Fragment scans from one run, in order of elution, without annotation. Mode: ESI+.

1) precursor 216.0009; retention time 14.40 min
80.924 9
80.953 5
87.977 50
90.977 11
97.073 4
104.005 4
123.898 6
130.964 5
169.953 5
173.990 100
174.115 6
175.991 5
191.091 6
215.999 20

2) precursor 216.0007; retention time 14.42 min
80.945 5
87.977 34
88.024 6
90.974 10
115.961 4
124.092 6
148.937 4
158.966 3
173.952 7
173.989 100
175.101 4
184.889 4
195.959 3
216.002 35

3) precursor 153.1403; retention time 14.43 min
126.078 10
137.109 10
153.140 100

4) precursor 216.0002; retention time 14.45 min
80.949 3
87.977 51
90.976 15
137.111 6
148.053 3
152.003 5
173.991 100
174.988 4
201.102 4
211.106 6
212.033 7
216.001 37

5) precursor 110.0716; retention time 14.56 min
98.951 22
110.072 100

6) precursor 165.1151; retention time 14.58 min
107.064 16
122.095 10
124.090 14
125.080 14
147.093 10
148.093 24
149.083 10
165.113 100

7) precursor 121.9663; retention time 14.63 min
89.003 4
121.967 100

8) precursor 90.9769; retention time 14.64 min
78.999 23
79.994 26
88.004 100
89.004 34

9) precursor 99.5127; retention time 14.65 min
76.931 15
83.085 12
84.993 5
88.004 100
89.002 23
92.948 5
96.011 12
97.010 81
98.008 23

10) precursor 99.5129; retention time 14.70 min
78.003 15
78.936 10
78.998 16
87.004 82
88.004 77
88.022 10
88.983 11
89.002 50
90.032 15
93.947 8
96.007 62
97.010 100
98.009 24

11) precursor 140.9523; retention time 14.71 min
84.959 4
90.946 16
98.974 28
99.935 4
100.945 6
113.964 12
113.983 5
118.940 5
118.977 5
128.929 5
128.961 14
132.945 6
134.998 10
140.951 100

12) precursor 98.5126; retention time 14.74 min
78.999 3
79.018 4
86.010 8
87.004 100
88.006 12
88.021 7
89.939 3
89.964 3
90.010 8
90.949 4
95.011 9
96.009 83

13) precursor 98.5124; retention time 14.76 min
74.936 4
77.999 18
79.002 8
83.000 7
86.009 11
87.004 100
88.004 13
88.025 7
90.006 5
90.947 6
95.012 10
96.010 38
96.982 6
97.012 34

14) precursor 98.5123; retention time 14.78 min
77.998 7
82.996 5
83.993 6
85.870 3
87.004 100
88.005 16
90.947 4
95.968 7
96.010 88
96.094 7
97.009 38

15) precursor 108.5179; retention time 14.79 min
77.999 12
86.008 7
87.004 100
87.032 6
89.099 5
95.013 13
95.031 6
96.010 52
97.028 9
98.017 7
99.012 12
99.960 5
105.017 5
106.035 26

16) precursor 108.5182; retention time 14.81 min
77.997 15
86.006 5
87.004 100
88.953 2
89.010 6
95.010 9
96.010 37
96.966 2
97.029 12
98.014 11
105.891 5
106.034 17

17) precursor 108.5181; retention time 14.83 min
77.998 18
82.997 5
85.005 7
86.008 17
87.004 100
95.010 6
96.009 29
97.029 26
97.953 5
98.014 12
99.010 6
99.948 13
104.016 5
106.033 4

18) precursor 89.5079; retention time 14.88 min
77.002 2
77.999 6
86.007 3
87.004 100

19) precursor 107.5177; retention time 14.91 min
77.002 51
78.005 37
86.005 100
95.010 53

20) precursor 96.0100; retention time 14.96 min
77.999 13
78.999 1
86.006 3
87.004 100
87.044 1
88.006 7
89.009 2
90.001 1
90.949 1
93.017 1
96.009 29

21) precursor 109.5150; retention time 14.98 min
77.999 18
85.007 2
86.007 3
87.005 100
88.004 3
90.949 5
95.012 6
96.010 29
97.009 3
97.951 2
99.950 12
100.944 3
105.014 3
106.016 3

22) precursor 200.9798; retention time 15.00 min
88.947 13
88.969 24
96.945 14
105.935 12
113.964 11
118.943 35
128.952 100
132.967 16
135.947 17
158.965 36
159.945 17
176.976 12
177.956 25
195.967 26

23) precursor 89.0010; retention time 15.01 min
75.928 7
77.998 9
86.508 8
87.005 100
87.454 5

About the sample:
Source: Citrus medica
Acquired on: maXis 4G
This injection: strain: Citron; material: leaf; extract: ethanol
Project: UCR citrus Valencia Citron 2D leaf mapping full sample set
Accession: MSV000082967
